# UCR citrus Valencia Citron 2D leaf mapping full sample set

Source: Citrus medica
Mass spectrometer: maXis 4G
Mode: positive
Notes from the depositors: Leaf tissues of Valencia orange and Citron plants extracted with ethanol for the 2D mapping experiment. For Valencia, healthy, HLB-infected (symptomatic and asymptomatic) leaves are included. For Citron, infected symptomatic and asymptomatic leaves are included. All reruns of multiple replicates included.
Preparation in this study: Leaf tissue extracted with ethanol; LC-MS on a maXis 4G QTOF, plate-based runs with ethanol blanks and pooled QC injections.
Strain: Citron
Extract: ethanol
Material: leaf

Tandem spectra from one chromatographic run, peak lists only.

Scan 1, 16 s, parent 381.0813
381.0818; 100
329.0751; 2
323.0795; 2
295.0333; 3
291.0504; 2
271.0234; 2
258.9948; 2
255.0258; 3
201.0182; 2
190.0246; 2
188.0352; 3
174.0385; 2
144.0838; 2
140.0256; 3

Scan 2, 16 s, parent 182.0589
182.0607; 100
177.9796; 6
163.0297; 10
159.9696; 35
157.9743; 5
156.1383; 7
153.0350; 6
141.9583; 40
139.9647; 6
138.0344; 9
131.0217; 7
127.0299; 7
96.9713; 4
81.0344; 6

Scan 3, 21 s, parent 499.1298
365.0414; 6
326.0210; 10
309.0256; 5
291.0208; 10
263.0858; 6
262.0753; 6
261.0592; 100
243.0499; 18
240.9907; 6
230.0004; 5
228.9870; 6
212.9241; 5
198.9688; 12
197.0114; 8

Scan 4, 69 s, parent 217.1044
217.1061; 100
214.8975; 12
204.9153; 13
187.0054; 11
179.9896; 14
176.9327; 14
175.9641; 11
169.0213; 13
150.1775; 15
141.0290; 13
132.9866; 14
101.9952; 13
101.9518; 13
101.0374; 15

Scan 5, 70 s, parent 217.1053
217.1057; 100
211.1256; 12
201.1759; 13
198.0436; 9
197.9090; 10
195.0355; 10
189.0149; 10
186.0913; 11
176.0246; 11
174.9542; 9
147.0424; 11
125.9872; 12
86.0996; 10
82.0235; 10

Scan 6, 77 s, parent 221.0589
221.0612; 100
188.0910; 3
188.0522; 2
187.0972; 4
186.0913; 21
185.0838; 8
183.0683; 3
181.9984; 2
176.9915; 2
169.0614; 3
168.9555; 2
166.9862; 2
137.0064; 2
107.0617; 2

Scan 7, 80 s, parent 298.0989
298.0988; 72
293.0962; 12
260.1627; 14
250.9073; 11
247.9646; 11
241.9961; 12
241.8714; 11
237.9361; 13
222.9323; 16
219.1427; 13
193.9482; 13
186.0888; 17
178.0107; 14
136.0630; 100

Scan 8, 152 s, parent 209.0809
209.0787; 100
200.9975; 6
189.0893; 8
181.9383; 6
173.9893; 9
172.0520; 6
166.0974; 7
164.9892; 6
162.0082; 8
158.0226; 6
153.1268; 7
143.9959; 14
132.9769; 6
84.9594; 6

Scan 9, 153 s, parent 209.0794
209.0799; 100
200.0263; 13
198.9774; 10
197.0448; 14
194.0220; 14
193.0079; 11
188.0069; 10
187.0756; 9
183.0048; 17
178.0834; 10
173.0569; 11
154.9722; 14
147.0443; 14
126.0406; 11

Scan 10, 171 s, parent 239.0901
239.0918; 100
231.8981; 8
223.1280; 7
216.0754; 9
204.0188; 11
201.1080; 9
199.9668; 8
187.9980; 6
185.9922; 8
177.0500; 7
164.0593; 7
162.0131; 11
144.0066; 6
109.0644; 12

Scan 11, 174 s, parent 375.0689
375.0713; 74
320.0116; 4
230.0543; 6
230.0338; 9
229.0323; 100
211.0233; 10
204.8865; 4
189.0084; 5
176.9366; 5
169.0533; 6
169.0288; 32
148.0444; 7
147.0451; 35
91.0521; 5

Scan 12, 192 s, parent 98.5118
98.5124; 100
96.5274; 16
96.0067; 20
87.0034; 11

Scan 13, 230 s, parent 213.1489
213.1452; 100
200.0929; 34
195.9107; 13
194.0112; 13
189.0648; 12
181.0523; 13
181.0026; 13
169.9986; 12
167.9537; 13
165.0685; 12
145.1075; 14
140.0221; 15
125.9854; 25
84.9564; 19

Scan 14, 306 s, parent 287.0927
287.0933; 100
275.9431; 7
274.1246; 7
263.0338; 7
258.9316; 9
258.0470; 7
252.9086; 5
249.1927; 8
245.1107; 5
236.0605; 4
204.0344; 7
203.0339; 24
185.9597; 7
123.1240; 6

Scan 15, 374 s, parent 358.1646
358.1645; 100
341.7621; 2
310.1487; 3
298.1454; 3
277.1300; 3
261.9484; 2
228.0561; 2
210.0438; 3
205.0158; 3
194.9037; 4
181.0847; 3
130.9997; 4
127.0373; 2
98.9880; 2

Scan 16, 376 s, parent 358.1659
358.1685; 100
338.0663; 5
335.1837; 7
311.0656; 6
277.1371; 14
277.0441; 6
262.8705; 5
208.0092; 5
207.0102; 5
170.9982; 5
156.0340; 10
131.0779; 5
112.9984; 5
109.0164; 8

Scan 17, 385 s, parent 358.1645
358.1652; 100
321.0787; 3
311.0652; 5
303.0523; 3
277.1389; 9
228.0554; 5
225.9405; 3
210.9524; 3
198.1069; 3
196.1146; 4
176.9738; 3
147.0349; 3
133.1044; 3
85.0283; 4

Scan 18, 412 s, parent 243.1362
243.1349; 100
241.2106; 12
228.9452; 8
228.9165; 10
227.0636; 7
226.9214; 7
216.9431; 12
202.9740; 11
200.9756; 10
198.9961; 9
189.9594; 14
177.9826; 8
173.9904; 10
143.9632; 10

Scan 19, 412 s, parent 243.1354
243.1374; 100
217.1024; 10
209.1185; 13
209.0240; 10
208.9311; 11
204.9538; 10
198.7862; 10
193.0208; 11
191.0206; 10
185.1275; 10
178.9124; 10
159.1246; 10
149.0225; 10
133.1037; 11

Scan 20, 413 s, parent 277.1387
277.1370; 100
251.1225; 12
225.0053; 8
201.9262; 8
198.9769; 7
191.9823; 9
176.9721; 7
175.0435; 10
173.1181; 8
159.0091; 8
156.0338; 15
135.1200; 8
131.0036; 11
79.0557; 13

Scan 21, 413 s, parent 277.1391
277.1373; 100
275.0454; 6
269.0666; 5
228.1247; 4
227.0241; 7
212.9521; 4
193.0877; 5
191.0268; 6
167.0254; 6
156.0349; 23
149.0143; 5
131.0040; 5
124.0151; 6
97.0685; 7

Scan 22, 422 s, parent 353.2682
353.2723; 100
351.2514; 15
337.1003; 12
335.2763; 14
331.9128; 11
328.6639; 17
262.2249; 18
261.2216; 65
249.9653; 11
243.2108; 37
163.1512; 12
159.1203; 15
119.0886; 12
107.0870; 12

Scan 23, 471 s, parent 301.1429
301.1434; 100
295.9193; 11
284.0300; 9
279.9412; 9
253.0726; 13
248.9508; 9
217.9518; 9
205.0096; 11
200.8588; 11
200.0267; 8
197.0127; 11
194.9425; 10
158.0119; 11
80.9482; 11

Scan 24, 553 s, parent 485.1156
485.1171; 100
483.5333; 3
476.5511; 3
446.9112; 4
441.8787; 3
441.0966; 3
394.0146; 3
358.9954; 2
335.8514; 3
303.0385; 2
223.0706; 4
221.8594; 3
206.9219; 2
133.9804; 3

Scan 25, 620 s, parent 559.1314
559.1315; 100
554.6312; 1
544.9201; 1
519.1629; 1
510.8677; 1
431.0932; 2
407.9029; 2
374.1021; 1
373.1074; 3
371.1057; 1
287.0139; 1
265.9914; 1
233.0307; 1
87.9785; 1

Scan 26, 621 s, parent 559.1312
559.1307; 100
557.2763; 1
556.0209; 1
525.7410; 1
513.1598; 1
452.8403; 1
385.1584; 1
373.1010; 3
357.0856; 2
346.9009; 2
288.0667; 1
273.0553; 1
225.0312; 1
223.0650; 1

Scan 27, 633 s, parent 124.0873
124.0874; 100
115.9517; 4

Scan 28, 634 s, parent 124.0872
124.0876; 100
124.0385; 26
123.9599; 12

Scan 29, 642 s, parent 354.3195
354.3182; 72
344.8442; 13
332.2665; 22
331.3041; 100
330.8844; 12
314.3030; 19
295.8394; 13
149.1047; 16
131.0902; 12
125.1317; 16
123.0429; 17
118.9812; 17
99.0702; 12
75.0282; 16

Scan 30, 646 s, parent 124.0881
124.0874; 100
121.0061; 7
83.0559; 6

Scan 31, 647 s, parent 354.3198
354.3224; 100
349.2756; 14
334.0772; 12
331.3043; 84
313.2961; 31
304.2690; 9
240.0769; 9
216.0012; 23
162.9080; 10
159.1145; 11
135.0814; 11
99.0505; 11
89.0409; 10
82.9441; 12

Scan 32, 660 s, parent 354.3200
354.3200; 100
342.8625; 11
332.3138; 25
331.3013; 88
323.2589; 9
313.2941; 15
267.2459; 9
252.2857; 9
213.1750; 9
184.8960; 9
161.0010; 11
129.0764; 14
121.0310; 11
101.0415; 9

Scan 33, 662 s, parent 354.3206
354.3183; 100
333.2874; 8
332.3051; 26
331.7631; 8
331.3037; 54
314.8767; 9
313.2950; 19
313.2408; 10
308.1103; 9
243.9267; 9
216.0044; 12
184.8966; 9
137.0271; 10
117.0770; 12

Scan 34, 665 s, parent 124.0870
124.0864; 100
124.0310; 13
123.9673; 8
123.0885; 7

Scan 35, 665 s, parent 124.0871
124.0867; 100
120.9452; 4

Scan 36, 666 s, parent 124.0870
124.0857; 100
115.9632; 8

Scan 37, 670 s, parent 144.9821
144.9827; 58
131.9616; 24
123.9637; 32
121.9668; 100
121.9420; 7
85.0360; 15

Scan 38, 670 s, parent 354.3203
354.3175; 100
332.3071; 22
331.3024; 78
331.2562; 13
305.9791; 9
297.8203; 9
294.1007; 9
212.9587; 7
206.0551; 8
145.1035; 8
129.0779; 12
127.0936; 8
111.0648; 10
99.0598; 10

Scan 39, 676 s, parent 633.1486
633.1492; 100
516.9819; 3
381.8858; 5
373.0951; 6
372.1218; 3
363.0185; 2
360.0287; 4
357.0755; 2
338.7900; 3
270.0001; 3
225.0636; 3
225.0392; 4
223.0657; 3
162.9111; 3

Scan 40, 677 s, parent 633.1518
633.1499; 100
595.9813; 2
587.6777; 4
586.9655; 3
567.4457; 2
543.0148; 2
520.7003; 2
518.1571; 2
448.1401; 3
418.9149; 3
368.7268; 2
295.1935; 2
227.0389; 3
223.0984; 2

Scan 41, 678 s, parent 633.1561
633.1468; 100
598.4215; 4
597.2593; 4
596.2934; 6
586.4438; 4
426.0227; 4
379.2409; 4
359.7674; 4
328.7451; 5
297.0971; 5
295.1705; 3
287.0131; 4
184.8918; 4
145.1005; 6

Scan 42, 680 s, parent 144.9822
144.9828; 99
131.9612; 10
126.9869; 6
122.1144; 7
121.9661; 100
104.0446; 8

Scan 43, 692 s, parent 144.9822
144.9810; 100
131.9823; 7
131.9510; 21
123.9704; 11
122.9712; 15
121.9658; 71
84.9601; 7

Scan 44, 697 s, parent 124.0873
124.0868; 100
124.0650; 11
124.0379; 22
123.9665; 11
123.0931; 12

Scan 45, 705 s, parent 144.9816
144.9828; 83
133.9552; 8
131.9622; 16
123.9681; 13
121.9654; 100
121.9285; 6
116.9714; 4

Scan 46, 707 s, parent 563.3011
563.3017; 100
548.2578; 5
539.1550; 5
536.2957; 7
535.3111; 9
535.2592; 8
508.2849; 7
490.7566; 5
461.2314; 11
447.2250; 8
435.2597; 8
434.2141; 5
433.2058; 6
419.2170; 5

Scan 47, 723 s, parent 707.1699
707.1699; 100
705.4622; 2
691.5205; 1
646.4734; 2
446.1350; 2
445.1185; 1
373.1281; 1
373.0872; 1
371.1077; 2
345.1931; 1
284.9990; 1
231.9707; 1
225.0436; 1
184.8903; 2

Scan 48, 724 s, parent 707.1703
707.1684; 100
705.0590; 1
446.1209; 1
373.1001; 3
372.1089; 3
371.1109; 2
357.0698; 2
301.0516; 2
300.0718; 1
267.0000; 1
226.0441; 2
225.0673; 2
219.0614; 1
80.9533; 2

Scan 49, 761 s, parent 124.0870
124.0873; 100
124.0368; 7
123.9641; 11
123.0923; 4

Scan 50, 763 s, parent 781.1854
781.1842; 100
779.4967; 3
768.6608; 2
563.7698; 2
505.0114; 2
373.0977; 4
371.1128; 6
301.0615; 2
299.0614; 7
297.0762; 3
286.0076; 2
223.0623; 2
215.9967; 3
181.0636; 2

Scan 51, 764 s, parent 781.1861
781.1856; 100
446.1218; 3
445.1227; 3
429.0981; 2
375.1061; 2
373.1164; 2
372.0917; 4
371.1051; 2
361.0288; 2
357.0682; 6
300.0635; 2
299.0566; 3
286.0137; 2
225.0438; 3

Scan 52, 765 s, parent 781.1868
781.1874; 100
779.4833; 2
777.5011; 2
373.0985; 4
372.0957; 2
371.1464; 2
371.0995; 3
360.0321; 2
359.0244; 2
355.0651; 3
268.0042; 2
225.0428; 3
223.0610; 2
191.0011; 2

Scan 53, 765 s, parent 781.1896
781.1883; 100
779.5131; 7
595.4634; 3
447.1204; 8
445.1208; 4
373.1042; 3
372.0971; 5
360.0540; 3
349.1947; 3
299.0627; 3
275.8848; 3
195.0650; 3
179.9028; 3
149.0447; 3

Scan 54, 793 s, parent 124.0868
124.0872; 100
84.0450; 1

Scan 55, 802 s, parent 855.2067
855.2055; 100
446.1245; 6
445.1269; 8
373.1049; 7
372.1043; 9
371.1048; 10
357.0721; 8
356.0703; 7
355.0707; 14
300.0663; 5
299.0631; 16
285.0125; 6
227.0448; 4
225.0445; 7

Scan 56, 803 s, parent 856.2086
856.2061; 100
447.1208; 11
446.1218; 6
374.0860; 5
373.0987; 12
372.0973; 6
371.1063; 8
361.0308; 4
356.0582; 5
355.0693; 8
299.0892; 4
299.0600; 7
285.0062; 4
225.0416; 6

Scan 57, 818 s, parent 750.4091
747.4976; 5
712.3833; 15
711.3835; 64
710.3826; 53
709.3846; 100
696.3737; 5
695.3658; 5
695.3464; 5
694.3472; 11
693.3486; 23
431.1181; 9
333.0710; 6
332.1521; 7
331.1519; 8

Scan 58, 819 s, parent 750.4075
712.3789; 13
711.3816; 44
710.3864; 44
709.3840; 100
696.3459; 5
695.3503; 4
694.3583; 4
693.3415; 9
489.1731; 3
471.1574; 6
335.0785; 3
331.1463; 4
315.0632; 4
219.0930; 3

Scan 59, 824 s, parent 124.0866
124.0868; 100
84.0450; 1

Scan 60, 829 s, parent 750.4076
712.3903; 13
711.3803; 41
710.3831; 41
709.4567; 3
709.3806; 100
696.3712; 3
695.3464; 3
694.3567; 4
693.3554; 12
489.1937; 4
488.1901; 4
471.1647; 4
331.1501; 4
219.0939; 4

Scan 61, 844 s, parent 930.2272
930.2308; 100
445.1248; 6
429.1031; 9
374.0764; 6
373.1183; 21
372.1041; 6
371.1004; 12
361.0298; 8
359.0327; 9
355.0710; 16
268.9908; 7
232.9810; 6
226.0418; 8
209.0250; 10

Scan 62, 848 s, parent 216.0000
215.9980; 19
208.1061; 8
199.9974; 7
191.0035; 7
190.0220; 7
176.9472; 6
174.9903; 9
174.9584; 6
173.9892; 100
160.1004; 10
158.9622; 5
148.9940; 8
133.9371; 8
87.9770; 51

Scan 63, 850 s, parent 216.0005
216.0039; 32
214.1226; 8
210.2199; 12
198.8816; 7
188.0710; 8
184.0705; 13
174.9959; 8
173.9881; 100
163.9601; 9
162.9568; 6
148.9348; 6
91.9799; 6
90.9784; 17
87.9764; 58

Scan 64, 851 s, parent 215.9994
215.9976; 35
206.1114; 5
186.0644; 10
179.9776; 4
174.9861; 13
174.0922; 11
173.9898; 100
173.0700; 9
168.0390; 8
153.9268; 6
151.9406; 6
90.9761; 9
87.9764; 69

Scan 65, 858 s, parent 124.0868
124.0867; 100
83.0553; 2

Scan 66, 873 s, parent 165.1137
165.1157; 100
161.0835; 9
158.9671; 7
149.0763; 10
148.0872; 18
147.0917; 5
125.0763; 10
124.0887; 15
123.9647; 12
107.0604; 10
96.0443; 7
90.9772; 10

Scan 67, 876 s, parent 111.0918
111.0929; 100
106.0156; 10
100.9490; 10
97.0077; 9
93.0452; 9
82.9352; 14

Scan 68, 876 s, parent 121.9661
121.9661; 100
82.0662; 1

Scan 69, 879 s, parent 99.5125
97.0095; 100
91.0054; 14
89.0024; 17
88.0047; 68
87.0036; 20

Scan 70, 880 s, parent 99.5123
98.0039; 44
97.0096; 100
92.0550; 9
89.0046; 8
88.0023; 87
78.9981; 16
74.9372; 12

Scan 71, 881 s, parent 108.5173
107.0167; 18
106.0148; 11
100.0247; 5
99.9478; 7
98.0136; 100
97.0097; 21
89.0086; 19
88.0013; 9
87.0084; 38
81.9890; 12

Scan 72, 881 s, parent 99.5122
98.0058; 21
97.0099; 100
90.9512; 6
89.0027; 9
88.0035; 70
78.9985; 8
77.9961; 4
74.9375; 4

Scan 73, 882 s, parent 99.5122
98.0077; 13
97.0277; 26
97.0106; 24
96.0082; 20
88.0037; 100
87.0007; 12
82.9953; 10
77.9972; 7

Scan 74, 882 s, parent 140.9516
140.9502; 100
133.9745; 9
133.9639; 9
130.9672; 10
128.9512; 22
119.9525; 10
118.9527; 8
117.9703; 12
113.9623; 9
107.9507; 16
103.9369; 7
102.9472; 14
96.9733; 9
87.9452; 10

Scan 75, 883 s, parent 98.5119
97.0097; 100
96.0086; 39
92.9440; 11
90.9478; 11
90.0092; 16
88.0245; 20
88.0041; 19
87.0051; 100
83.9962; 15
82.9912; 6
77.9969; 15

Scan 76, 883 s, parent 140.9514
140.9513; 100
136.9568; 5
133.9580; 4
131.9805; 6
131.9323; 4
119.9506; 7
117.9890; 6
117.9306; 6
113.9650; 10
112.9585; 11
92.9461; 8
90.9477; 4
86.9451; 5
82.0247; 5

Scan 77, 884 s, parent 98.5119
97.0117; 28
96.0092; 66
95.9364; 5
95.0125; 10
90.9399; 5
90.0071; 5
89.0047; 10
88.0026; 15
87.0035; 100
86.0077; 17
77.9993; 12

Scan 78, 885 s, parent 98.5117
96.1307; 2
96.0091; 38
89.9337; 3
88.0219; 9
87.0437; 3
87.0040; 100
82.9967; 6
79.0170; 7
78.0000; 5

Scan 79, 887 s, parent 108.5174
107.0080; 3
100.0192; 5
99.0118; 3
97.0315; 4
97.0155; 4
96.0091; 56
95.0092; 3
89.9899; 3
89.9291; 4
88.0069; 3
87.0042; 100
86.0050; 12
79.0209; 5
76.0007; 5

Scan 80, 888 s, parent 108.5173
106.9445; 11
106.0349; 35
105.0115; 16
104.0125; 7
103.9889; 6
98.9333; 6
98.0144; 19
97.0283; 56
96.0103; 15
95.0118; 7
87.0034; 100
86.0044; 38
77.9964; 18
77.0007; 8

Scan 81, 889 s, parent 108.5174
106.0350; 24
106.0106; 6
105.0129; 6
98.9522; 5
97.0304; 16
96.0672; 5
96.0075; 24
88.0213; 5
87.0052; 100
86.0068; 11
82.9944; 7
81.9996; 7
80.9366; 4
77.9960; 10

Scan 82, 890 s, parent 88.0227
88.0206; 56
86.0066; 100
82.9941; 46

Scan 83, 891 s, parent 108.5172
106.0324; 18
105.0102; 5
100.0323; 5
99.0092; 9
98.0153; 9
96.1280; 2
96.0084; 30
95.0109; 6
93.0029; 7
90.9462; 6
88.0055; 4
87.0035; 100
86.0060; 13
77.9954; 11

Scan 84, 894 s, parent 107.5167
105.9294; 13
97.9474; 17
97.0290; 33
89.9358; 28
86.0051; 100

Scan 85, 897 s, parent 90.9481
90.9482; 13
88.0038; 9
87.0037; 100
78.0009; 13

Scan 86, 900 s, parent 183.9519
181.9483; 21
163.9402; 24
161.9422; 12
159.9711; 100
146.9629; 15
141.9587; 89
136.9544; 13
131.9752; 21
118.9423; 15
113.9635; 58
106.9421; 23
97.9711; 28
90.9492; 19
89.9373; 16
